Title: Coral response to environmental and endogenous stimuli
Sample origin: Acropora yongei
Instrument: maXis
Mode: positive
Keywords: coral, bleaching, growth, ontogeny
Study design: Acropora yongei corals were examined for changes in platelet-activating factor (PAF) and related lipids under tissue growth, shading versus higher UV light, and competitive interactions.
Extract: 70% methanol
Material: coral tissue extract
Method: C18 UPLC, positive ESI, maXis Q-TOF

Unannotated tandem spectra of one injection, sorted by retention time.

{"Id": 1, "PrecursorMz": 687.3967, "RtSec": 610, "peak_list": [[158.9663,29],[176.0416,36],[226.9509,100],[250.1183,29],[265.9666,36],[266.9671,30],[270.9751,33],[280.8856,31],[282.9071,33],[294.9286,36],[309.9831,39],[314.9962,30],[330.2407,37],[333.9326,41],[352.8383,50],[353.9195,36],[355.2498,36],[391.3132,39],[405.2212,30],[405.9025,44],[416.2723,32],[420.8895,30],[430.8982,33],[433.2479,44],[449.9208,38],[457.4066,34],[467.2183,35],[471.3008,40],[533.3323,40],[540.8808,35],[554.3647,33],[618.9066,30],[619.5084,33],[649.0399,44],[672.5305,30],[685.4474,41]]}

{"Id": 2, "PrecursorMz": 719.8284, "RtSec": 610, "peak_list": [[132.9840,20],[135.0020,19],[158.9645,43],[174.9420,16],[176.9934,17],[200.9529,30],[216.9205,21],[226.9492,100],[242.9192,19],[243.9407,45],[294.9409,18],[305.9702,15],[308.8979,18],[310.9258,27],[313.0179,18],[336.9303,15],[362.9220,17],[378.9146,16],[379.9022,15],[380.9580,19],[381.2999,17],[395.9050,19],[417.3328,17],[420.8773,16],[421.9231,17],[429.2474,18],[430.9065,16],[437.8789,21],[447.9049,29],[448.9336,16],[458.4031,15],[479.5759,16],[656.6061,15],[664.7805,15],[716.5710,15],[717.3117,17]]}

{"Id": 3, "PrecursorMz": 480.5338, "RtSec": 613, "peak_list": [[158.9679,51],[174.9557,80],[175.0373,69],[208.9439,35],[214.2560,66],[218.9158,97],[249.1126,69],[259.1693,69],[289.1037,54],[322.8654,35],[337.2034,83],[351.1364,69],[367.1797,55],[367.2064,57],[369.2686,49],[371.1818,100],[404.8134,71],[411.2292,66],[413.1889,58],[419.1977,48],[419.2669,49],[441.2887,62],[464.9635,43],[478.2528,42],[478.2833,48]]}

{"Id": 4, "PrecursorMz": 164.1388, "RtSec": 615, "peak_list": [[93.0705,8],[104.0516,7],[105.0732,6],[106.0689,6],[107.0675,6],[107.0840,7],[117.0532,6],[117.0747,7],[118.0630,5],[120.0809,21],[121.0862,8],[121.9897,5],[132.0725,3],[132.1228,7],[133.0820,8],[134.0970,79],[135.1037,100],[136.1067,14],[144.9297,6],[146.0170,3],[146.0820,2],[146.0988,6],[148.1107,24],[149.1219,27],[150.1184,8],[162.1301,3]]}

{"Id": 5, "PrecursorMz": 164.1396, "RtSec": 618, "peak_list": [[92.0574,4],[93.0550,5],[106.0648,7],[107.0707,11],[108.0850,8],[120.0788,7],[121.0900,10],[122.0873,6],[133.0759,6],[133.0920,7],[134.0719,8],[134.0972,61],[135.1038,100],[135.1293,4],[136.1078,15],[145.0900,8],[147.1020,9],[148.1127,22],[149.1210,42],[161.9880,3],[164.1426,11]]}

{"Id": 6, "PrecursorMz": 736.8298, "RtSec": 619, "peak_list": [[150.1263,14],[158.9628,54],[190.9218,16],[200.9549,19],[226.9515,100],[226.9762,17],[227.9705,15],[229.0957,14],[258.9608,16],[311.8327,15],[326.9025,17],[336.1769,16],[336.9217,35],[341.2202,18],[349.2069,16],[362.9294,31],[364.9175,14],[378.0583,14],[378.9062,14],[381.2900,21],[388.8922,15],[394.8935,15],[396.8806,14],[399.2386,16],[403.2727,16],[434.8985,14],[447.8972,14],[459.3626,14],[461.8185,16],[462.8498,14],[477.3214,17],[503.8906,17],[522.1548,16],[539.3289,14],[616.4340,15],[677.4274,14]]}

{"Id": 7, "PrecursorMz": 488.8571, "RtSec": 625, "peak_list": [[135.0625,16],[150.1237,10],[158.9634,14],[173.0809,18],[200.9486,18],[216.9277,16],[218.9241,11],[226.9497,100],[235.1747,12],[243.9501,13],[256.1213,11],[284.9996,14],[285.0500,12],[285.9427,14],[286.9078,17],[291.2218,12],[299.0889,11],[311.2422,10],[327.1701,10],[352.3188,12],[352.8980,16],[352.9766,13],[353.2720,16],[355.1860,16],[366.9005,15],[401.1770,13],[412.9008,13],[419.3272,10],[421.2176,12],[428.3654,15],[434.8828,15],[453.8085,14],[469.3284,15],[486.3524,15],[486.4031,14],[487.3215,12]]}

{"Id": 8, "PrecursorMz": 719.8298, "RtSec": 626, "peak_list": [[119.0859,19],[158.9624,25],[200.9540,70],[216.9240,16],[226.9515,100],[228.9545,26],[242.9540,17],[243.9427,33],[245.9816,16],[262.1447,17],[265.9542,14],[270.9807,30],[286.9153,13],[294.9426,18],[295.9453,13],[301.1479,14],[308.8951,19],[310.9311,26],[311.9316,16],[321.1657,18],[326.9047,15],[336.9279,21],[362.9243,40],[363.9228,16],[378.9110,46],[379.9031,13],[394.3000,13],[428.8239,14],[469.9248,14],[479.9564,15],[488.8346,19],[596.8145,13],[622.8007,13],[640.7683,15],[653.1446,13],[687.4520,16]]}

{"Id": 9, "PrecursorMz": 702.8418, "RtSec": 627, "peak_list": [[155.1105,6],[158.9651,14],[216.9277,10],[225.9030,6],[226.9543,100],[227.9566,5],[263.1262,5],[266.9688,6],[268.1635,5],[282.8988,5],[294.9440,15],[295.9395,5],[296.9435,5],[305.1790,5],[317.1387,6],[355.2183,5],[358.0294,6],[362.9304,27],[363.9220,8],[365.0944,5],[382.2938,5],[384.9171,5],[417.3516,7],[427.2444,5],[430.9159,24],[444.9142,5],[446.9097,5],[471.1784,5],[497.8405,5],[498.9245,5],[502.8753,6],[612.8848,6],[644.5646,5],[645.4844,5],[668.5870,5],[700.5192,6]]}

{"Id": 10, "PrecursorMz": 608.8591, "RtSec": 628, "peak_list": [[157.1593,16],[158.9614,12],[200.9534,100],[201.9813,18],[202.9594,18],[219.0988,17],[221.9715,17],[226.9529,67],[242.9451,13],[247.1288,13],[249.1603,16],[249.1917,12],[250.1508,12],[251.0802,18],[265.9622,16],[266.9650,15],[268.9412,13],[270.9768,20],[283.2665,13],[298.9181,14],[318.8629,12],[335.1534,13],[336.9291,59],[361.1005,12],[366.8716,13],[366.9098,15],[378.9114,14],[379.9348,19],[408.1647,18],[430.9134,13],[437.2771,13],[447.8987,12],[458.2345,16],[589.3759,14],[605.4038,13],[605.4496,15]]}

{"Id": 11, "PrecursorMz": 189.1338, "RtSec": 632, "peak_list": [[106.9052,16],[128.9603,12],[132.0797,8],[133.0926,27],[134.0971,75],[135.1022,25],[148.1149,18],[149.1215,100],[150.1248,31],[160.1147,14],[161.0706,18],[165.0169,22],[173.1054,17],[174.1136,16],[174.8089,9],[175.1274,19]]}

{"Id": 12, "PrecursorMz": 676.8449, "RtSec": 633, "peak_list": [[158.9630,30],[178.1161,12],[200.9526,50],[201.9533,19],[204.9167,14],[226.9554,26],[227.9617,17],[268.9427,20],[291.2302,16],[294.9364,18],[320.8635,15],[334.9571,16],[336.9272,100],[337.9425,17],[362.9336,18],[378.9028,19],[401.9489,18],[404.9182,70],[405.3676,14],[406.9277,19],[408.1490,14],[430.9211,14],[469.9433,26],[472.8965,40],[473.9251,17],[474.9525,13],[493.8207,13],[540.9069,16],[542.2979,14],[543.2576,16],[576.3417,14],[582.8674,14],[617.5094,17],[639.5767,15],[673.4530,19],[674.9050,17]]}

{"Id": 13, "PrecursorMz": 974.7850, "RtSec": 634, "peak_list": [[158.9641,20],[200.9524,14],[226.9548,100],[259.1310,16],[270.9889,19],[282.1050,15],[294.9442,33],[311.1447,20],[325.0506,15],[336.9305,15],[362.9285,69],[394.9008,17],[401.9398,14],[419.2631,15],[429.8712,15],[430.9136,29],[432.9223,16],[451.1385,15],[455.3032,16],[494.5626,15],[498.1761,14],[498.8970,53],[499.9011,17],[500.9072,15],[532.8604,14],[556.8616,15],[565.6451,15],[566.8910,46],[594.0901,14],[608.8737,16],[703.8607,20],[750.2827,21],[765.0180,14],[779.7578,14],[857.7214,14],[965.7800,15]]}

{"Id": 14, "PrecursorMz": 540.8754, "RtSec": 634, "peak_list": [[123.0404,11],[129.9867,10],[130.9929,3],[133.9914,9],[135.0047,10],[158.9616,17],[172.0956,10],[181.0947,7],[197.9790,7],[200.9534,100],[223.0933,10],[226.9514,18],[230.8041,5],[230.9220,8],[244.9464,5],[249.1693,6],[265.9590,7],[269.8042,7],[270.9798,9],[294.9328,6],[296.2090,5],[311.1658,3],[311.2325,5],[326.8975,6],[330.8566,7],[330.8820,6],[336.9368,12],[386.2756,10],[406.2404,10],[502.4941,5],[508.2924,8],[538.1841,6],[538.5767,6],[539.2558,9]]}

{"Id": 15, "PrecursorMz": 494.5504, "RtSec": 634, "peak_list": [[158.9711,67],[217.7661,80],[222.9061,38],[226.9507,89],[235.1510,71],[252.8710,67],[270.3079,79],[289.1411,47],[327.2538,88],[337.1524,64],[345.2433,56],[349.1480,61],[358.1411,61],[360.1551,56],[361.1188,85],[382.8841,71],[408.1358,70],[420.8538,91],[427.3065,36],[437.2472,58],[441.2137,79],[452.3313,39],[462.2513,100],[476.2966,48],[492.4846,48],[492.5477,79],[492.6613,35]]}

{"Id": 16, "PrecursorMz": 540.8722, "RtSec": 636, "peak_list": [[111.0451,6],[129.9854,20],[132.9864,12],[134.9968,10],[158.9617,12],[172.1188,10],[197.9759,11],[200.9513,100],[201.2092,4],[205.0126,4],[212.8946,9],[221.9766,10],[226.9496,34],[228.9480,9],[253.0003,13],[265.9634,13],[270.9228,6],[270.9851,9],[272.7965,5],[279.3103,4],[281.1459,13],[285.1309,9],[321.1365,6],[321.1722,11],[354.1818,8],[391.0968,9],[448.2257,9],[497.1940,8],[498.3129,6],[502.4887,11],[538.4232,5],[539.3380,4]]}

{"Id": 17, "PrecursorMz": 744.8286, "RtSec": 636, "peak_list": [[158.9659,25],[200.9561,21],[226.9523,44],[239.9662,25],[265.9604,27],[267.1266,37],[294.9335,60],[336.9205,65],[358.3400,27],[362.9281,22],[381.3095,30],[401.2491,25],[404.9143,63],[405.9165,38],[406.9617,21],[419.1319,20],[430.9153,39],[430.9521,25],[442.8446,24],[447.8960,26],[469.9109,23],[472.8995,100],[472.9547,27],[473.0178,25],[519.5158,22],[538.8805,23],[540.8821,45],[544.9495,21],[566.8895,23],[583.3019,26],[609.8797,22],[618.8573,23],[643.8436,23],[679.9261,24],[722.8179,29],[741.5467,22]]}

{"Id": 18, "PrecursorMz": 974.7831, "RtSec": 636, "peak_list": [[129.9874,14],[158.9656,26],[193.0831,16],[226.9514,100],[228.9624,15],[240.9715,13],[253.0723,23],[254.9564,13],[294.9381,36],[309.1350,16],[313.1297,21],[351.2094,18],[354.9039,20],[362.9205,34],[379.9361,12],[422.9405,13],[430.9087,71],[431.9346,12],[489.9063,14],[498.9034,77],[515.8691,12],[566.8856,45],[568.8844,25],[587.8510,14],[588.9855,13],[615.5577,12],[633.9622,13],[634.8724,19],[635.8627,13],[654.9226,16],[685.0034,14],[694.4111,14],[702.8666,34],[737.6638,12],[745.7993,12],[870.7932,14]]}

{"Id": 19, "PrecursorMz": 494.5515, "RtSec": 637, "peak_list": [[52.0356,37],[90.9757,52],[111.0447,62],[123.0354,50],[126.0269,35],[158.9705,63],[184.8870,55],[193.0887,44],[226.9555,100],[235.0857,33],[237.1345,19],[242.9124,32],[293.1363,51],[308.1211,51],[339.2148,24],[357.1450,38],[361.2191,38],[381.2872,29],[381.7926,25],[395.2311,30],[404.2112,43],[409.6872,33],[420.8476,27],[426.8088,21],[439.2781,41],[491.2816,49],[492.2614,28],[492.5473,45]]}

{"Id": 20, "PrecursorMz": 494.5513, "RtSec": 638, "peak_list": [[108.0828,49],[123.0379,47],[159.0880,60],[162.0562,41],[226.9620,63],[243.0029,31],[243.1239,43],[243.2884,40],[250.9340,41],[265.1473,100],[270.3136,30],[277.1324,37],[289.1504,34],[292.2347,34],[313.1727,38],[338.3291,33],[357.1492,97],[358.1476,50],[360.2144,49],[385.1762,41],[408.7863,51],[414.3740,50],[415.8053,37],[426.7850,42],[427.0811,40],[434.2673,58],[435.2217,47],[463.2646,86],[491.5694,22],[492.2889,51],[492.3286,24],[492.4435,44],[492.5545,53]]}

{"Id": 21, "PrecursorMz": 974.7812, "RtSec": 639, "peak_list": [[135.0045,13],[135.0461,15],[158.9590,13],[202.9974,12],[226.9533,56],[265.9636,23],[294.9390,11],[362.9241,14],[381.3003,19],[430.9130,100],[431.9114,12],[437.2050,20],[479.9601,14],[494.5531,16],[498.9018,15],[498.9576,14],[498.9887,14],[502.9352,11],[508.8123,13],[525.9363,12],[532.8688,13],[566.8833,40],[566.9610,19],[567.6199,14],[567.9031,18],[634.8770,17],[649.2942,14],[657.8415,12],[702.8571,13],[703.8644,20],[802.7418,13],[831.8651,11],[840.3068,12],[878.7603,11],[956.7640,12],[964.7833,14]]}

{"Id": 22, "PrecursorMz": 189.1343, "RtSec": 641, "peak_list": [[106.9007,11],[107.0839,11],[118.9677,17],[121.0900,9],[131.0725,12],[132.0815,20],[134.0964,100],[135.0960,18],[143.9608,6],[147.0986,14],[148.1114,14],[149.1203,30],[150.1261,10],[158.1033,18],[159.0908,17],[160.1035,15],[160.1292,8],[161.1154,10],[171.0918,12],[172.1137,10],[174.1136,10],[174.1304,15]]}

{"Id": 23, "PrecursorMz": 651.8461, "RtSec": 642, "peak_list": [[107.9679,30],[129.9888,14],[132.9874,13],[158.9627,38],[174.9394,16],[200.9518,14],[216.9193,18],[218.9112,21],[226.9538,100],[227.0415,13],[242.9350,28],[243.9431,13],[245.9361,17],[259.9243,15],[283.0566,13],[284.2599,25],[294.1352,20],[294.9397,21],[294.9640,14],[310.9288,22],[315.9425,18],[336.9423,13],[352.3291,15],[357.1532,14],[362.9205,19],[404.9136,16],[410.8645,18],[421.8979,16],[435.3333,14],[439.2202,21],[443.8033,14],[449.2914,19],[465.2195,16],[477.2466,13],[616.7942,17],[649.4589,17]]}

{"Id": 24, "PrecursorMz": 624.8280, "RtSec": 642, "peak_list": [[129.9888,14],[135.0054,17],[148.9373,20],[150.9869,20],[158.9678,30],[159.9616,17],[175.9637,14],[181.0904,17],[200.9527,30],[212.0984,15],[214.9599,14],[216.9215,41],[218.9332,14],[226.9534,100],[227.9661,16],[254.9431,14],[265.9654,15],[268.9434,19],[269.2601,20],[270.9838,13],[271.1116,12],[284.9247,12],[294.9389,12],[298.9192,14],[305.8752,13],[306.1398,20],[349.9201,14],[353.1402,14],[366.9035,14],[368.8923,14],[371.2615,21],[372.2598,14],[404.9200,12],[430.9140,18],[434.8891,15],[622.6204,14]]}

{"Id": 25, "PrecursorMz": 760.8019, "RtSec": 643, "peak_list": [[128.9494,17],[158.9636,33],[181.0908,14],[200.9595,19],[216.9279,38],[222.1206,14],[226.9066,16],[226.9514,100],[265.9589,18],[276.9459,13],[284.9158,17],[336.9308,22],[349.2317,15],[352.8988,21],[353.2562,15],[354.9015,25],[385.1833,15],[404.9160,16],[417.9380,16],[420.8920,26],[421.9127,24],[422.1881,16],[428.8592,13],[430.9055,15],[460.9455,18],[472.9045,15],[478.8565,13],[488.8708,20],[491.0883,15],[494.5919,16],[495.5793,15],[558.5143,15],[593.8411,14],[634.8661,15],[689.4818,15],[758.6339,16]]}

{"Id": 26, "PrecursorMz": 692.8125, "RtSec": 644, "peak_list": [[90.9937,16],[131.0870,18],[135.0077,13],[158.9613,14],[200.9579,16],[208.9595,19],[216.9258,39],[218.9141,13],[226.9536,100],[243.9458,16],[266.9887,14],[268.9695,12],[276.9294,13],[282.9662,16],[283.9680,12],[284.9078,17],[294.9378,15],[336.9271,17],[352.8995,13],[353.9207,14],[354.8945,15],[362.9250,15],[422.8917,14],[430.9151,40],[435.1505,16],[472.9044,13],[486.8065,12],[490.9163,20],[518.4360,12],[540.9006,15],[550.3139,18],[553.3807,14],[558.4894,23],[658.3564,16],[689.5444,12],[691.1825,13]]}

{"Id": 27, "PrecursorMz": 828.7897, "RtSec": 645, "peak_list": [[158.9613,17],[200.9562,16],[219.0600,13],[226.9511,100],[228.9543,17],[270.9690,13],[279.1211,16],[286.8982,14],[287.0836,13],[336.9206,19],[349.2668,13],[352.8979,16],[354.8965,15],[362.9229,13],[375.1005,14],[394.9045,13],[404.9143,13],[419.0835,17],[420.8882,26],[421.9037,15],[446.8369,15],[488.8701,13],[490.8757,23],[491.8662,16],[491.9412,15],[540.8540,15],[540.8984,13],[556.8472,14],[557.8667,14],[566.8713,17],[573.5196,14],[615.1210,15],[640.8484,14],[692.8312,13],[734.8536,13],[825.6436,15]]}

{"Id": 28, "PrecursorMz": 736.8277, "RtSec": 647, "peak_list": [[123.0497,15],[158.9626,18],[200.9551,13],[226.9531,100],[228.9583,21],[242.9238,18],[243.9485,15],[254.9808,12],[294.9236,13],[294.9475,26],[362.9261,21],[363.9286,11],[375.2139,11],[379.0748,16],[394.9062,12],[398.1757,14],[401.9413,14],[403.2830,19],[430.9151,28],[447.8870,11],[462.8779,15],[472.9123,13],[490.8801,16],[496.5669,15],[498.8968,14],[531.9944,15],[543.9448,16],[561.8859,12],[566.8901,18],[567.9072,13],[570.9608,13],[604.5524,11],[666.4737,13],[673.4019,14],[694.4276,15],[733.5033,12]]}

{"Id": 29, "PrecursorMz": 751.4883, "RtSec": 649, "peak_list": [[123.0403,10],[150.1264,13],[220.9195,11],[226.9544,43],[242.9258,9],[243.9536,13],[245.1155,29],[288.9547,19],[349.1981,100],[350.2030,21],[362.9218,11],[366.8973,11],[377.2116,9],[381.2771,11],[387.2497,10],[403.2824,32],[404.2899,17],[404.9173,9],[412.8530,11],[443.8759,13],[472.8884,10],[480.8456,9],[481.9110,9],[536.4168,12],[554.3889,10],[566.8853,9],[582.8530,9],[611.9166,11],[615.8514,11],[679.3041,11],[685.4333,10],[700.1103,11],[709.3854,9],[734.4919,9],[748.5548,9],[749.5292,16]]}

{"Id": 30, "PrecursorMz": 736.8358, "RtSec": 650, "peak_list": [[158.9601,14],[163.0689,16],[200.9571,20],[214.0841,16],[226.9500,100],[228.9542,19],[255.1036,15],[309.1222,17],[310.9794,14],[325.0072,12],[327.9054,13],[336.9232,15],[354.8940,14],[362.9252,27],[391.0696,16],[430.9096,39],[431.1963,12],[446.8884,17],[476.8739,14],[489.2566,13],[530.8587,15],[531.9001,12],[532.8825,16],[552.7781,13],[566.8822,19],[579.3438,18],[590.8826,14],[598.8707,18],[599.1985,13],[627.8412,15],[634.8663,18],[651.0145,16],[671.6852,12],[702.8710,12],[704.8311,16],[733.5537,17]]}

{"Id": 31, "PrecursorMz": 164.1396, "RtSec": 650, "peak_list": [[91.0527,5],[94.0680,4],[103.0555,7],[105.0613,4],[106.0653,5],[107.0761,5],[108.0938,6],[118.0655,5],[120.0825,17],[120.1615,3],[121.0895,6],[122.0582,5],[122.0956,4],[131.8854,2],[132.0820,3],[133.0766,4],[134.0979,48],[134.9912,5],[135.1045,100],[136.1092,23],[137.1152,5],[146.0968,5],[147.0051,2],[147.0872,4],[148.1135,8],[149.0925,7],[149.1186,32],[150.1221,3],[151.0942,4]]}

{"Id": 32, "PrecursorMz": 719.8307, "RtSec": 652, "peak_list": [[132.9870,12],[158.9668,23],[200.9533,35],[226.9506,100],[226.9869,13],[242.9205,23],[243.9516,14],[244.9440,16],[247.9275,11],[270.9730,12],[275.0936,14],[306.2191,13],[308.9030,10],[310.9296,23],[311.9309,14],[320.8528,12],[362.9288,10],[363.2900,13],[378.9249,15],[406.9478,15],[430.9195,26],[436.8823,13],[447.9052,11],[459.2580,12],[514.8431,10],[515.8822,11],[532.8572,14],[534.8575,11],[543.7912,11],[547.8549,10],[584.3866,14],[602.0247,15],[605.3693,10],[617.3017,14],[638.7917,11],[649.5549,10]]}

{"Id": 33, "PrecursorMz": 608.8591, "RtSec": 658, "peak_list": [[129.9903,15],[132.9889,13],[135.0070,15],[158.9671,34],[193.0786,11],[197.9762,5],[200.9518,100],[201.9545,19],[213.0141,11],[226.9528,19],[243.9408,11],[245.1142,22],[265.9600,13],[266.9677,12],[268.9513,12],[270.9805,19],[278.2143,11],[294.9806,8],[306.9325,8],[309.9908,9],[310.9257,13],[336.1081,11],[336.9250,34],[338.9233,6],[362.9325,10],[378.9301,8],[387.1209,11],[404.9097,12],[437.2222,17],[445.2694,9],[488.8521,9],[498.4249,11],[544.8762,7],[553.4386,9],[574.7454,12],[606.3914,13]]}

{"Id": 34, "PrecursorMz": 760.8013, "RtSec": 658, "peak_list": [[158.9641,19],[177.0521,19],[216.9207,26],[226.9532,100],[230.9250,13],[245.1115,19],[249.1599,24],[270.9823,16],[294.9374,30],[336.9318,16],[349.9368,16],[350.0298,18],[352.8932,36],[354.8854,18],[362.9295,45],[363.9303,13],[375.9453,14],[404.8857,15],[418.9249,18],[420.8879,26],[421.9147,32],[422.3330,14],[423.9459,14],[430.9058,28],[441.2220,13],[447.3885,17],[472.9112,15],[475.9448,15],[490.8563,13],[537.1274,19],[540.8763,15],[568.9014,14],[577.8652,13],[637.8748,15],[660.7959,18],[715.6088,14]]}

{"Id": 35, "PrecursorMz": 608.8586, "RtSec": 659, "peak_list": [[135.0026,12],[135.0558,11],[158.9698,16],[181.0817,11],[192.9241,13],[200.9549,52],[201.9531,10],[226.9547,17],[245.1152,39],[246.1132,10],[265.9709,10],[266.9618,11],[268.9413,13],[270.9815,10],[294.9383,12],[336.9287,100],[400.2865,14],[401.9206,14],[401.9525,14],[404.9131,49],[405.9163,11],[406.9635,13],[437.1856,14],[447.9030,11],[472.9154,13],[475.1364,11],[515.8862,10],[519.3999,11],[566.4559,10],[567.0150,11],[582.9053,12],[605.3884,11],[605.9565,14],[606.3957,13],[606.9073,13],[607.3486,11]]}

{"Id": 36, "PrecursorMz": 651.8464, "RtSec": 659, "peak_list": [[107.9625,16],[158.9653,51],[172.1299,24],[219.9245,15],[226.9540,100],[227.9592,17],[242.9280,26],[243.0165,15],[243.9438,13],[244.2466,11],[245.9040,12],[265.1342,14],[294.9353,20],[295.1248,13],[311.9330,17],[326.9089,18],[336.9319,13],[343.2168,13],[362.9230,13],[363.9235,13],[379.9077,16],[380.9635,16],[394.8699,12],[396.8814,15],[416.8062,13],[430.9111,12],[447.8904,29],[456.8469,15],[539.3539,11],[556.8721,12],[606.8093,15],[607.1721,13],[609.4250,18],[609.8870,11],[649.5092,12],[649.5650,13]]}

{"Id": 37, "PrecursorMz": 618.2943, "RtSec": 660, "peak_list": [[121.0685,9],[132.9869,10],[150.1317,11],[158.9658,26],[175.9525,11],[176.9783,10],[200.9543,10],[216.9229,10],[226.9556,19],[243.9389,13],[245.0746,11],[251.0771,10],[276.9519,9],[279.2382,9],[284.8901,9],[297.0973,10],[297.1659,12],[315.0553,32],[316.0688,12],[317.0588,12],[333.0676,58],[334.0650,10],[338.1953,10],[354.9026,10],[394.3125,10],[415.8546,10],[447.3978,10],[463.2754,12],[489.2844,10],[521.2263,100],[522.2305,43],[523.2250,30],[578.3085,10],[615.3052,9],[615.5311,14],[615.5736,16]]}

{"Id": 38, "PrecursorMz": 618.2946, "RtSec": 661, "peak_list": [[158.9666,10],[211.0355,11],[216.9177,9],[226.9544,25],[280.9104,8],[282.0858,10],[301.8987,8],[309.9988,9],[315.0517,18],[317.0534,8],[318.0535,8],[329.0826,10],[330.9879,8],[333.0685,23],[334.0735,8],[335.0715,14],[350.8505,8],[362.9185,8],[377.0894,9],[394.2813,8],[401.9250,9],[415.2763,8],[415.3250,8],[490.8048,8],[516.1761,11],[521.2227,100],[522.2284,43],[523.2173,17],[523.9368,9],[524.2189,9],[524.2498,8],[525.0443,11],[577.2989,10],[585.3830,8],[615.5580,10],[616.5356,8]]}

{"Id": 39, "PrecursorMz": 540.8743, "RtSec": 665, "peak_list": [[116.9908,14],[132.9684,18],[135.0049,14],[158.9598,40],[184.8908,11],[199.0335,15],[200.9521,100],[226.9583,17],[246.2628,6],[265.9609,12],[270.9801,15],[283.3232,16],[310.9239,12],[336.9261,6],[339.1618,18],[383.2856,11],[435.1777,12],[455.2654,15],[480.3405,13],[481.2176,9],[523.4029,17],[536.4962,15],[538.2908,14],[538.4571,9],[538.5726,16],[538.6095,12],[539.2697,14]]}

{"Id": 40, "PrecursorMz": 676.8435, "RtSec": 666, "peak_list": [[135.0026,42],[135.9893,11],[158.9656,16],[197.9791,15],[200.9535,76],[216.9241,14],[226.9523,100],[242.9200,12],[243.9446,11],[265.9595,16],[268.9705,12],[270.9785,15],[280.1931,14],[285.9353,12],[294.9398,15],[307.1873,13],[315.2126,13],[325.1836,13],[336.9274,81],[362.9312,13],[377.3204,19],[395.2491,14],[403.0619,13],[405.9117,14],[430.9119,14],[447.8936,11],[481.1476,12],[490.8654,14],[492.8648,15],[528.4092,13],[543.8688,12],[613.5531,14],[615.5462,14],[624.8339,11],[640.4412,18],[673.6063,12]]}
